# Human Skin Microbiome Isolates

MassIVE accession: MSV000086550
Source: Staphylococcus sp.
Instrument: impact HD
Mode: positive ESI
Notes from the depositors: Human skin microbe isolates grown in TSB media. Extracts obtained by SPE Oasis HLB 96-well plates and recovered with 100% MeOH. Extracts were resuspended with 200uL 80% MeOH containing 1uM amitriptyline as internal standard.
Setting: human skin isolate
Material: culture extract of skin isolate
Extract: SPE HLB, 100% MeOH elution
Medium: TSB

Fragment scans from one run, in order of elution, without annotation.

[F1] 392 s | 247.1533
1. 165.0937; 10
2. 154.0510; 13
3. 149.0674; 6
4. 148.0664; 28
5. 124.0640; 100
6. 120.0564; 7
7. 107.0364; 13
8. 98.0349; 6

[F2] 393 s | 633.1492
1. 633.1502; 100
2. 631.4958; 2
3. 631.4358; 2
4. 359.0866; 2
5. 358.0510; 2
6. 357.0573; 3
7. 355.0648; 2
8. 285.0023; 2
9. 223.0455; 2
10. 194.9861; 2
11. 183.1313; 2
12. 123.0195; 2
13. 73.0188; 2

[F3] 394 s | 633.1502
1. 633.1501; 100
2. 631.4847; 4
3. 631.4446; 3
4. 631.3111; 2
5. 373.0866; 2
6. 357.0631; 3
7. 356.0591; 2
8. 355.0651; 2
9. 301.0541; 2
10. 299.0509; 2
11. 225.0411; 2
12. 194.9888; 2

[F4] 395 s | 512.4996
1. 512.4995; 76
2. 509.3267; 6
3. 509.2593; 7
4. 493.2755; 6
5. 284.2543; 24
6. 283.2515; 100
7. 274.2612; 8
8. 257.2560; 20
9. 256.2505; 85
10. 228.2211; 7
11. 219.0857; 6
12. 184.8724; 8

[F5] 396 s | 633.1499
1. 633.1484; 100
2. 631.4994; 6
3. 631.3986; 4
4. 361.0125; 4
5. 358.0627; 3
6. 357.0555; 10
7. 329.2322; 3
8. 225.0263; 4
9. 194.9846; 4
10. 193.0646; 3
11. 181.0635; 4
12. 167.0432; 3
13. 147.0567; 4
14. 123.0179; 4

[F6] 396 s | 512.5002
1. 512.5011; 56
2. 509.3519; 5
3. 311.2852; 12
4. 284.2547; 24
5. 283.2520; 100
6. 274.2642; 6
7. 257.2536; 29
8. 256.2502; 90
9. 209.0608; 9
10. 184.8693; 9
11. 181.0623; 5
12. 179.0512; 5
13. 145.0853; 5
14. 102.0668; 8

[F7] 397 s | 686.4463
1. 686.4476; 100
2. 684.6367; 2
3. 683.6282; 3
4. 683.3627; 2
5. 683.3181; 2
6. 642.4101; 2
7. 587.5005; 3
8. 311.2866; 2
9. 184.8733; 2

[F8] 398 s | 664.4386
1. 664.4387; 100
2. 661.4869; 4
3. 608.3916; 2
4. 607.3882; 7
5. 552.3361; 3
6. 551.3284; 9
7. 496.2646; 2
8. 495.2624; 13
9. 439.2018; 3
10. 377.2051; 2
11. 312.2874; 2
12. 311.2849; 23
13. 284.2585; 4
14. 283.2513; 20

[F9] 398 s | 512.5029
1. 512.5001; 59
2. 510.2631; 7
3. 311.2868; 9
4. 284.2542; 23
5. 283.2517; 81
6. 274.2597; 7
7. 257.2533; 19
8. 256.2498; 100
9. 253.1190; 5
10. 209.0628; 9
11. 184.8675; 6
12. 125.0722; 6

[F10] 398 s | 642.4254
1. 642.4232; 100
2. 640.5893; 8
3. 640.4088; 2
4. 639.3805; 1
5. 312.2906; 2
6. 311.2827; 4
7. 284.2558; 3
8. 283.2529; 17
9. 255.2188; 3
10. 237.0984; 1
11. 184.8700; 2
12. 144.0570; 2
13. 133.0664; 2
14. 89.0343; 1

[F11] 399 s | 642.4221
1. 642.4235; 100
2. 640.5835; 10
3. 640.4139; 2
4. 639.4268; 1
5. 598.3943; 2
6. 312.2898; 2
7. 311.2844; 4
8. 297.1133; 1
9. 284.2529; 4
10. 283.2531; 20
11. 255.2189; 5
12. 184.8737; 2
13. 144.0540; 1

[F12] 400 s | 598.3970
1. 598.3979; 100
2. 596.5944; 5
3. 596.3150; 1
4. 595.3767; 2
5. 595.2680; 1
6. 595.2270; 1
7. 377.1993; 1
8. 329.2291; 1
9. 312.3163; 2
10. 311.2906; 1
11. 184.8702; 1
12. 177.0953; 1
13. 177.0703; 1
14. 144.0568; 1

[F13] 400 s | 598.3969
1. 598.3961; 100
2. 596.6032; 3
3. 595.3062; 1
4. 333.0194; 1
5. 312.3142; 2
6. 311.3025; 1
7. 299.2448; 1
8. 255.1062; 1
9. 222.1297; 1
10. 200.9341; 1
11. 197.0683; 1
12. 177.0938; 1
13. 176.9941; 1
14. 89.0332; 1

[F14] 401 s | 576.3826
1. 576.3825; 100
2. 574.4391; 1
3. 574.3789; 1
4. 573.4435; 2
5. 573.3690; 1
6. 519.2682; 1
7. 447.3382; 1
8. 377.2121; 1
9. 193.0668; 1
10. 184.8681; 1
11. 179.0475; 1
12. 177.0966; 1
13. 133.0628; 1
14. 128.9327; 1

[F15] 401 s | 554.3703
1. 554.3690; 100
2. 552.6312; 2
3. 551.6310; 18
4. 551.3694; 1
5. 551.3281; 1
6. 551.2730; 1
7. 550.6215; 2
8. 326.1963; 2
9. 229.1404; 3
10. 211.1283; 2
11. 183.1319; 2
12. 177.0956; 1
13. 153.0293; 1
14. 133.0640; 1

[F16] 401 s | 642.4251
1. 642.4218; 100
2. 640.5880; 11
3. 639.4070; 3
4. 639.3103; 2
5. 311.2844; 9
6. 284.2556; 3
7. 283.2515; 24
8. 255.2190; 11
9. 184.8712; 2
10. 177.0912; 2
11. 172.9666; 2

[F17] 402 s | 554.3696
1. 554.3698; 100
2. 552.6343; 4
3. 552.3710; 1
4. 551.6296; 13
5. 551.3524; 1
6. 551.2625; 1
7. 550.6220; 2
8. 326.2025; 1
9. 229.1420; 3
10. 211.1284; 2
11. 188.0863; 1
12. 183.1286; 2
13. 133.0639; 1
14. 89.0351; 1

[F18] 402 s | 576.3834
1. 576.3823; 100
2. 574.4504; 1
3. 574.3665; 1
4. 573.5062; 1
5. 573.4396; 3
6. 573.2914; 1
7. 237.0970; 1
8. 232.1136; 1
9. 197.0617; 1
10. 184.8688; 1
11. 179.0828; 1
12. 177.0890; 1
13. 166.0678; 1

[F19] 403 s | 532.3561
1. 532.3558; 100
2. 530.4263; 1
3. 530.3453; 1
4. 529.4125; 2
5. 529.3625; 1
6. 495.2999; 3
7. 419.2215; 1
8. 413.2522; 1
9. 216.9092; 1
10. 184.8706; 1

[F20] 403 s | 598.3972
1. 598.3964; 100
2. 596.5981; 5
3. 595.3770; 1
4. 595.3101; 1
5. 554.3032; 1
6. 413.2671; 1
7. 333.1780; 1
8. 311.3015; 1
9. 307.1402; 1
10. 184.8724; 1
11. 181.0647; 1
12. 166.0733; 1
13. 133.0629; 2
14. 89.0334; 1

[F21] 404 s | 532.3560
1. 532.3561; 100
2. 530.4230; 2
3. 529.4147; 2
4. 529.3763; 1
5. 495.2950; 8
6. 473.3055; 1
7. 417.2449; 1
8. 377.1765; 1
9. 363.1662; 2
10. 307.1026; 1
11. 282.2730; 1
12. 177.0938; 2
13. 133.0621; 2
14. 89.0329; 1

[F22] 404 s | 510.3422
1. 510.3417; 100
2. 508.3778; 1
3. 507.3279; 1
4. 507.2501; 2
5. 507.2130; 1
6. 284.2550; 2
7. 283.2495; 13
8. 257.2539; 2
9. 256.2499; 15
10. 228.2165; 2
11. 223.0779; 2
12. 177.0929; 1
13. 102.0664; 2

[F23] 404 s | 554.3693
1. 554.3694; 100
2. 552.6358; 4
3. 552.3671; 1
4. 551.6308; 16
5. 551.3542; 2
6. 551.2717; 1
7. 550.6223; 2
8. 413.2568; 1
9. 326.1967; 1
10. 295.1401; 1
11. 229.1402; 5
12. 212.1316; 1
13. 211.1334; 1
14. 158.9434; 1

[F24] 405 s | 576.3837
1. 576.3825; 100
2. 574.3136; 1
3. 573.4469; 5
4. 515.4393; 2
5. 255.1022; 1
6. 239.0756; 2
7. 184.8699; 2
8. 133.0626; 2

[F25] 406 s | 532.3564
1. 532.3566; 100
2. 530.4266; 2
3. 529.4196; 2
4. 529.3802; 1
5. 529.2555; 1
6. 496.2954; 4
7. 495.2998; 12
8. 473.3169; 1
9. 417.2516; 2
10. 413.2622; 1
11. 361.1840; 3
12. 282.2733; 1
13. 184.8714; 3

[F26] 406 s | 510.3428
1. 510.3413; 100
2. 507.3333; 2
3. 507.2705; 1
4. 371.1580; 1
5. 284.2513; 2
6. 283.2507; 20
7. 257.2584; 3
8. 256.2502; 15
9. 255.1180; 1
10. 228.2164; 3
11. 184.8704; 1
12. 133.0625; 1
13. 113.0360; 1

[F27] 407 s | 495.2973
1. 495.2992; 100
2. 493.2975; 3
3. 493.2309; 8
4. 349.2043; 3
5. 295.1042; 3
6. 293.1628; 3
7. 223.0819; 3
8. 184.8724; 6

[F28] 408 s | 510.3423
1. 510.3413; 100
2. 508.5758; 4
3. 507.3894; 5
4. 507.3271; 5
5. 507.2854; 7
6. 507.2400; 4
7. 311.2856; 4
8. 284.2534; 15
9. 283.2518; 46
10. 274.2632; 6
11. 257.2556; 4
12. 256.2498; 55
13. 221.1010; 5
14. 171.0446; 4

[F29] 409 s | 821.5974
1. 821.6008; 100
2. 226.9347; 2

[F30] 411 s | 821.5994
1. 821.6016; 100
2. 819.5742; 3
3. 184.8699; 3
